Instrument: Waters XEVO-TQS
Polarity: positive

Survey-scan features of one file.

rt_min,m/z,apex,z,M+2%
3.14,130.992,1.7e7,-,-
3.14,131.120,1.7e7,-,-
3.14,130.928,1.7e7,-,-
3.14,150.844,5.0e6,-,-
3.14,151.036,4.8e6,-,-
3.14,149.179,4.7e6,-,-
3.14,149.755,4.6e6,-,-
3.14,148.730,4.1e6,-,-
3.14,151.164,4.1e6,-,-
3.14,150.588,4.0e6,-,-
3.14,149.051,3.8e6,-,-
3.14,150.395,3.7e6,-,-
3.14,148.923,3.2e6,-,-
3.14,142.711,3.2e6,-,-
3.14,153.085,3.1e6,-,-
3.14,150.908,3.0e6,-,-
3.14,134.130,2.9e6,-,-
3.14,193.620,2.8e6,-,-
3.14,148.602,2.8e6,-,-
3.14,150.972,2.5e6,-,-
3.14,129.775,2.4e6,-,-
3.14,148.538,2.4e6,-,-
3.14,154.942,2.3e6,-,-
3.14,113.701,2.2e6,-,-
3.14,146.169,1.8e6,-,-
3.18,148.666,3.7e6,-,-
3.18,223.909,3.5e6,-,-
3.18,220.835,2.9e6,-,-
3.18,177.291,2.8e6,-,-
3.18,220.643,2.6e6,-,-
3.18,130.351,2.5e6,-,-
3.18,146.361,2.4e6,-,-
3.18,249.074,2.2e6,-,-
3.18,178.892,2.0e6,-,-
3.18,238.701,1.8e6,-,-
3.18,220.579,1.7e6,-,-
3.18,178.636,1.7e6,-,-
3.21,220.707,3.7e6,-,-
3.21,134.194,3.0e6,-,-
3.21,176.843,2.8e6,-,-
